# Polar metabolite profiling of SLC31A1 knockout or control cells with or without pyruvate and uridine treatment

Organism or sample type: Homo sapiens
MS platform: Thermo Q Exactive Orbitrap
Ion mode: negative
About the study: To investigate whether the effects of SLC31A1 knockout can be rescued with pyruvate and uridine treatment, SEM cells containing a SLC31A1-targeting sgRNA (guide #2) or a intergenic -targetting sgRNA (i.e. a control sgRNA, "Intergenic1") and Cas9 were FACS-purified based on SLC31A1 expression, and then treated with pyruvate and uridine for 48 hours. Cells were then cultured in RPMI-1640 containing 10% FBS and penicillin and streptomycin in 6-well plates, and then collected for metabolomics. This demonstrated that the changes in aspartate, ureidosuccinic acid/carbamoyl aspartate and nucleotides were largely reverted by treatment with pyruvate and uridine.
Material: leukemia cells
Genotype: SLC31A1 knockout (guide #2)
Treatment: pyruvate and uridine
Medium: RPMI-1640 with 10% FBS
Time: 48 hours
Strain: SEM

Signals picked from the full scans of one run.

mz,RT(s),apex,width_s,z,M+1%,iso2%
167.989,198,8.3e5,35,-,-,-
114.968,198,6.8e5,21,-,-,-
302.966,198,5.0e5,3,-,-,-
619.960,198,4.7e5,9,-,-,-
106.996,200,1.3e6,9,-,-,-
73.029,200,1.0e6,12,-,-,-
181.992,200,5.0e5,10,-,-,-
215.987,200,4.4e5,6,-,-,-
383.951,201,3.9e5,6,-,-,-
99.009,201,1.5e6,18,-,-,-
75.009,201,6.5e5,12,-,-,-
235.977,201,5.2e5,4,-,-,-
258.018,203,9.3e5,6,-,-,-
416.947,203,5.0e5,13,-,-,-
384.944,203,4.8e5,16,-,-,-
291.957,204,1.5e6,50,-,-,-
394.765,204,1.3e6,6,-,-,-
261.974,204,9.0e5,6,-,-,-
824.912,204,8.7e5,19,-,-,-
195.004,204,8.6e5,79,-,-,-
257.955,206,1.1e6,6,-,-,-
230.947,206,9.7e5,26,-,-,-
261.958,206,8.2e5,28,-,-,-
87.884,206,7.9e5,15,-,-,-
243.989,206,7.0e5,9,-,-,-
78.906,207,5.2e5,12,-,-,-
202.987,210,1.5e6,7,-,-,-
123.009,210,1.3e6,32,-,-,-
155.976,210,5.9e5,7,-,-,-
460.906,211,7.2e5,7,-,-,-
128.964,212,1.4e6,38,-,-,-
87.996,212,7.5e5,16,-,-,-
258.026,213,1.0e6,18,-,-,-
108.003,213,7.1e5,9,-,-,-
141.985,216,7.6e5,9,-,-,-
395.191,217,1.0e6,6,-,-,-
207.982,218,9.1e5,7,-,-,-
161.989,219,1.3e6,12,-,-,-
111.009,219,1.2e6,6,-,-,-
173.007,219,1.1e6,9,-,-,-
824.912,219,9.8e5,6,-,-,-
139.029,219,8.7e5,16,-,-,-
80.965,219,7.7e5,12,-,-,-
302.015,219,6.2e5,10,-,-,-
123.009,220,1.3e6,9,-,-,-
185.961,220,1.2e6,31,-,-,-
235.977,220,1.0e6,9,-,-,-
198.014,220,9.4e5,21,-,-,-
178.988,220,8.2e5,12,-,-,-
263.972,220,6.0e5,9,-,-,-
350.953,222,6.7e5,9,-,-,-
154.004,222,1.5e6,16,-,-,-
188.984,222,1.2e6,16,-,-,-
176.984,222,1.1e6,7,-,-,-
246.985,222,8.4e5,11,-,-,-
154.047,222,7.9e5,7,-,-,-
460.906,222,7.1e5,7,-,-,-
618.958,223,1.5e6,25,-,-,-
273.961,223,7.3e5,6,-,-,-
261.229,223,7.1e5,12,-,-,-
340.954,223,1.4e6,10,-,-,-
87.996,223,1.3e6,9,-,-,-
306.840,223,1.1e6,16,-,-,-
88.106,223,7.5e5,7,-,-,-
244.007,223,5.8e5,10,-,-,-
152.971,225,8.5e5,7,-,-,-
200.013,226,1.3e6,18,-,-,-
200.983,226,8.9e5,6,-,-,-
228.997,226,6.3e5,7,-,-,-
147.015,228,1.0e6,6,-,-,-
197.006,232,1.5e6,10,-,-,-
128.964,232,1.2e6,7,-,-,-
307.127,232,8.8e5,21,-,-,-
306.845,234,1.1e6,8,-,-,-
259.013,235,9.5e5,6,-,-,-
139.023,235,1.5e6,6,-,-,-
241.974,235,1.3e6,17,-,-,-
202.014,235,9.0e5,6,-,-,-
261.989,237,1.4e6,7,-,-,-
139.029,240,1.3e6,15,-,-,-
286.971,240,1.2e6,6,-,-,-
259.949,241,7.3e5,7,-,-,-
382.966,241,1.2e6,15,-,-,-
138.942,241,1.1e6,29,-,-,-
141.985,243,1.5e6,10,-,-,-
175.982,244,1.3e6,6,-,-,-
146.007,244,8.6e5,6,-,-,-
307.015,245,1.4e6,15,-,-,-
149.997,246,1.2e6,15,-,-,-
396.022,247,1.4e6,12,-,-,-
306.844,247,1.3e6,8,-,-,-
197.006,247,1.5e6,6,-,-,-
228.997,249,1.4e6,22,-,-,-
263.973,250,1.0e6,6,-,-,-
176.984,251,1.4e6,9,-,-,-
306.839,251,1.1e6,6,-,-,-
94.981,251,7.7e5,6,-,-,-
88.107,253,1.3e6,6,-,-,-
286.971,254,1.3e6,4,-,-,-
242.005,254,1.1e6,7,-,-,-
259.964,256,1.4e6,15,-,-,-
795.940,256,1.1e6,7,-,-,-
88.107,257,1.2e6,10,-,-,-
261.229,259,8.6e5,9,-,-,-
306.842,259,1.1e6,8,-,-,-
258.874,261,1.1e6,4,-,-,-
275.013,262,1.2e6,25,-,-,-
138.942,262,1.2e6,7,-,-,-
259.095,262,1.1e6,7,-,-,-
141.985,268,1.5e6,6,-,-,-
228.008,268,1.4e6,7,-,-,-
258.874,268,9.2e5,6,-,-,-
138.942,269,1.4e6,6,-,-,-
306.843,269,1.3e6,12,-,-,-
138.968,274,1.4e6,13,-,-,-
286.971,274,1.2e6,4,-,-,-
228.997,275,1.4e6,8,-,-,-
170.992,277,1.2e6,7,-,-,-
307.129,279,1.3e6,12,-,-,-
302.015,281,1.3e6,52,-,-,-
305.978,286,1.5e6,6,-,-,-
201.996,290,1.4e6,9,-,-,-
292.965,291,1.3e6,7,-,-,-
78.906,291,1.3e6,55,-,-,-
310.977,293,1.4e6,26,-,-,-
350.953,296,1.0e6,9,-,-,-
141.985,296,1.4e6,10,-,-,-
306.842,296,1.2e6,7,-,-,-
235.977,297,1.4e6,22,-,-,-
228.008,297,1.2e6,9,-,-,-
76.748,300,1.1e6,28,-,-,-
273.961,301,9.3e5,7,-,-,-
171.996,302,1.1e6,6,-,-,-
306.845,303,1.5e6,7,-,-,-
259.096,305,1.4e6,3,-,-,-
261.228,306,1.3e6,10,-,-,-
350.953,306,1.2e6,12,-,-,-
307.128,306,1.3e6,28,-,-,-
399.962,306,1.3e6,18,-,-,-
154.048,309,1.5e6,34,-,-,-
245.014,309,1.3e6,9,-,-,-
233.977,312,1.2e6,6,-,-,-
140.990,315,1.5e6,19,-,-,-
261.229,316,9.5e5,7,-,-,-
108.003,317,1.4e6,18,-,-,-
306.844,317,1.2e6,12,-,-,-
138.943,317,1.2e6,12,-,-,-
235.977,318,1.2e6,19,-,-,-
201.996,318,1.1e6,6,-,-,-
307.015,319,1.5e6,6,-,-,-
112.987,320,1.5e6,9,-,-,-
76.748,321,9.2e5,13,-,-,-
139.030,321,9.2e5,13,-,-,-
257.938,323,1.3e6,4,-,-,-
217.020,323,1.0e6,6,-,-,-
395.926,324,7.1e5,6,-,-,-
270.042,324,1.4e6,9,-,-,-
156.996,324,1.3e6,9,-,-,-
246.023,325,1.1e6,10,-,-,-
263.973,327,4.7e5,6,-,-,-
273.005,328,6.3e5,7,-,-,-
310.978,328,5.9e5,8,-,-,-
395.166,330,1.5e6,10,-,-,-
156.001,330,1.2e6,13,-,-,-
150.002,330,1.1e6,35,-,-,-
149.998,330,6.2e5,6,-,-,-
138.992,331,9.4e5,10,-,-,-
153.946,331,6.5e5,10,-,-,-
87.997,333,1.1e6,13,-,-,-
230.008,333,7.7e5,12,-,-,-
139.030,333,4.1e5,12,-,-,-
586.993,334,1.2e6,55,-,-,-
152.984,334,9.6e5,24,-,-,-
760.968,334,6.5e5,10,-,-,-
234.985,334,4.9e5,6,-,-,-
594.978,336,7.0e5,16,-,-,-
94.996,336,1.3e6,12,-,-,-
141.019,336,1.2e6,7,-,-,-
255.233,336,1.1e6,7,-,-,-
175.486,336,9.4e5,10,-,-,-
258.018,337,1.3e6,4,-,-,-
257.946,337,1.2e6,6,-,-,-
395.914,337,1.0e6,28,-,-,-
395.925,337,6.8e5,29,-,-,-
306.967,337,1.3e6,7,-,-,-
259.970,337,9.9e5,12,-,-,-
184.023,337,6.3e5,6,-,-,-
261.062,337,5.7e5,14,-,-,-
170.019,337,5.6e5,9,-,-,-
159.030,339,9.6e5,18,-,-,-
179.996,339,7.5e5,10,-,-,-
201.002,339,6.2e5,6,-,-,-
229.962,340,2.3e5,12,-,-,-
306.971,340,1.3e6,6,-,-,-
126.968,340,8.9e5,32,-,-,-
154.047,340,4.8e5,15,-,-,-
310.977,340,4.8e5,9,-,-,-
394.749,341,1.1e6,3,-,-,-
215.987,342,5.4e5,7,-,-,-
167.988,342,4.7e5,10,-,-,-
241.975,343,2.7e5,6,-,-,-
87.996,343,6.0e5,7,-,-,-
149.997,343,6.0e5,13,-,-,-
277.009,343,5.2e5,23,-,-,-
618.958,343,4.1e5,4,-,-,-
595.991,344,3.2e5,16,-,-,-
587.995,345,4.2e5,7,-,-,-
394.755,346,1.4e6,8,-,-,-
154.003,346,7.6e5,13,-,-,-
258.096,346,6.8e5,3,-,-,-
88.004,346,3.2e5,15,-,-,-
257.865,346,2.9e5,4,-,-,-
394.896,347,1.2e6,9,-,-,-
257.945,347,5.6e5,6,-,-,-
212.018,348,2.8e5,6,-,-,-
813.926,349,3.0e5,6,-,-,-
306.843,349,2.8e5,22,-,-,-
228.997,349,2.7e5,4,-,-,-
244.007,349,2.1e5,5,-,-,-
395.051,350,7.3e5,4,-,-,-
588.991,350,1.6e5,6,-,-,-
85.029,351,1.5e6,31,-,-,-
409.044,351,4.7e5,15,-,-,-
197.481,351,3.4e5,10,-,-,-
234.985,352,2.6e5,10,-,-,-
760.970,352,7.0e5,9,-,-,-
71.014,352,6.5e5,28,-,-,-
87.996,352,6.4e5,15,-,-,-
139.985,352,4.9e5,7,-,-,-
161.036,352,4.5e5,31,-,-,-
234.034,352,4.2e5,4,-,-,-
415.010,353,5.2e5,21,-,-,-
102.020,354,1.3e6,21,-,-,-
394.757,354,1.2e6,6,1,26,-
306.967,354,8.3e5,13,-,-,-
83.014,354,6.0e5,32,-,-,-
394.881,354,5.6e5,12,-,-,-
257.936,354,3.7e5,6,-,-,-
189.992,354,3.5e5,6,-,-,-
111.994,354,2.8e5,6,-,-,-
263.040,354,2.1e5,6,-,-,-
618.958,355,2.8e5,24,-,-,-
391.033,355,7.7e5,21,-,-,-
205.974,355,3.3e5,9,-,-,-
395.048,356,4.9e5,12,-,-,-
258.977,356,1.1e6,6,-,-,-
105.019,356,5.9e5,13,-,-,-
108.004,356,4.5e5,12,-,-,-
307.128,356,2.9e5,5,-,-,-
94.996,358,6.6e5,15,-,-,-
352.981,358,4.1e5,6,-,-,-
286.920,358,3.9e5,30,-,-,-
75.009,359,5.3e5,18,-,-,-
149.998,359,3.8e5,21,-,-,-
351.011,359,2.5e5,10,-,-,-
395.036,361,1.1e6,6,-,-,-
90.028,361,8.1e5,53,-,-,-
292.965,361,7.2e5,25,-,-,-
822.913,361,5.1e5,21,-,-,-
156.001,361,4.7e5,12,-,-,-
813.926,361,4.2e5,6,-,-,-
194.011,361,3.9e5,7,-,-,-
165.041,361,3.6e5,22,-,-,-
347.026,361,3.5e5,20,-,-,-
584.977,361,2.9e5,9,-,-,-
399.960,361,2.7e5,4,-,-,-
338.958,362,6.4e5,22,-,-,-
228.951,362,4.9e5,22,-,-,-
123.009,362,3.7e5,9,-,-,-
283.264,362,3.5e5,15,-,-,-
395.166,364,1.0e6,21,-,-,-
258.087,364,5.2e5,21,-,-,-
117.019,364,5.2e5,7,-,-,-
186.957,364,3.9e5,19,-,-,-
458.908,364,3.7e5,19,-,-,-
395.184,365,8.3e5,15,-,-,-
88.004,365,2.4e5,7,-,-,-
248.973,365,2.4e5,14,-,-,-
760.970,367,4.6e5,9,-,-,-
110.025,367,1.7e5,7,-,-,-
154.058,368,4.5e5,12,-,-,-
395.015,368,4.3e5,6,-,-,-
257.963,370,7.2e5,9,-,-,-
323.062,370,2.4e5,11,-,-,-
76.748,370,1.7e5,6,-,-,-
108.003,371,4.7e5,12,-,-,-
123.986,371,3.8e5,27,-,-,-
368.010,371,2.6e5,5,-,-,-
258.000,373,8.9e5,7,-,-,-
106.996,373,8.2e5,19,-,-,-
257.873,373,7.4e5,11,-,-,-
136.994,373,2.6e5,12,-,-,-
395.762,373,2.4e5,6,-,-,-
94.996,374,6.0e5,7,-,-,-
87.996,374,5.5e5,12,-,-,-
214.987,374,4.9e5,30,-,-,-
261.974,374,4.3e5,7,-,-,-
306.843,374,2.8e5,7,-,-,-
134.007,376,4.6e5,28,-,-,-
200.013,376,2.9e5,7,-,-,-
136.040,376,2.3e5,6,-,-,-
394.880,377,9.0e5,11,-,-,-
395.914,377,7.1e5,24,-,-,-
135.986,377,1.0e6,38,-,-,-
306.967,377,8.6e5,6,-,-,-
395.941,377,6.4e5,13,-,-,-
395.046,377,5.2e5,12,-,-,-
156.001,377,4.9e5,16,-,-,-
307.000,377,4.6e5,6,-,-,-
124.987,377,4.4e5,24,-,-,-
88.106,377,3.4e5,7,-,-,-
198.002,377,3.1e5,22,-,-,-
201.002,377,2.7e5,7,-,-,-
174.013,379,4.5e5,7,-,-,-
154.048,379,3.6e5,37,-,-,-
391.034,379,3.0e5,4,-,-,-
307.129,379,2.8e5,20,-,-,-
123.009,379,2.6e5,6,-,-,-
306.949,380,5.6e5,25,-,-,-
277.991,380,1.0e6,38,-,-,-
257.963,380,9.6e5,19,-,-,-
153.946,380,4.1e5,13,-,-,-
243.990,380,3.1e5,6,-,-,-
277.009,380,2.5e5,6,-,-,-
98.994,380,2.4e5,13,-,-,-
813.926,382,4.4e5,15,-,-,-
154.058,382,3.7e5,7,-,-,-
88.107,382,3.6e5,13,-,-,-
335.016,382,3.3e5,9,-,-,-
257.865,383,2.8e5,8,-,-,-
258.093,383,9.1e5,21,-,-,-
152.985,383,8.2e5,10,-,-,-
154.996,383,8.1e5,24,-,-,-
87.997,383,8.0e5,18,-,-,-
257.875,383,6.9e5,10,-,-,-
352.981,383,3.5e5,13,-,-,-
71.014,383,3.1e5,7,-,-,-
76.748,383,2.8e5,24,-,-,-
78.906,383,2.6e5,18,-,-,-
394.742,384,5.6e5,8,-,-,-
94.996,384,5.4e5,10,-,-,-
108.003,384,5.3e5,6,-,-,-
232.993,384,5.2e5,15,-,-,-
214.995,384,4.6e5,24,-,-,-
201.021,384,3.9e5,13,-,-,-
130.023,384,3.0e5,12,-,-,-
416.947,386,7.2e5,42,-,-,-
395.051,386,6.6e5,18,-,-,-
261.974,386,5.1e5,6,-,-,-
156.996,386,4.0e5,15,-,-,-
111.994,386,3.6e5,7,-,-,-
396.909,387,4.1e5,15,-,-,-
83.014,387,2.5e5,9,-,-,-
394.760,389,1.4e6,9,-,-,-
152.985,389,9.1e5,21,-,-,-
277.996,389,6.5e5,10,-,-,-
243.990,389,4.4e5,15,-,-,-
153.946,389,2.7e5,16,-,-,-
395.926,390,6.5e5,31,-,-,-
154.963,390,9.0e5,16,-,-,-
307.004,390,6.7e5,12,-,-,-
154.003,390,6.3e5,7,-,-,-
123.994,390,5.0e5,9,-,-,-
127.004,390,2.7e5,7,-,-,-
395.757,390,2.4e5,4,-,-,-
323.062,390,2.2e5,7,-,-,-
587.995,390,2.1e5,12,-,-,-
394.897,392,1.3e6,21,-,-,-
594.979,392,3.6e5,7,-,-,-
167.988,392,2.9e5,12,-,-,-
396.178,392,2.1e5,13,-,-,-
258.089,393,4.9e5,9,-,-,-
94.996,393,4.6e5,7,-,-,-
351.011,393,2.0e5,7,-,-,-
257.874,395,4.2e5,12,-,-,-
156.001,395,3.4e5,9,-,-,-
395.036,396,1.1e6,9,-,-,-
88.106,396,2.6e5,6,-,-,-
584.977,398,2.7e5,16,-,-,-
154.984,398,6.4e5,7,-,-,-
154.996,398,4.6e5,10,-,-,-
177.979,398,2.3e5,6,-,-,-
306.844,398,1.7e5,12,-,-,-
379.978,399,2.4e5,42,-,-,-
153.993,401,8.5e5,6,-,-,-
108.003,402,2.6e5,12,-,-,-
307.014,403,2.1e5,6,-,-,-
75.009,404,9.9e5,12,-,-,-
154.996,404,4.4e5,12,-,-,-
372.957,404,1.8e5,9,-,-,-
166.015,404,1.7e5,10,-,-,-
258.089,404,1.6e5,15,-,-,-
395.914,405,3.8e5,10,-,-,-
394.741,405,3.6e5,4,-,-,-
307.023,405,2.8e5,10,-,-,-
625.952,405,1.8e5,13,-,-,-
399.960,405,1.8e5,10,-,-,-
378.970,405,1.4e5,18,-,-,-
812.924,405,1.2e6,68,-,-,-
117.019,405,4.0e5,18,-,-,-
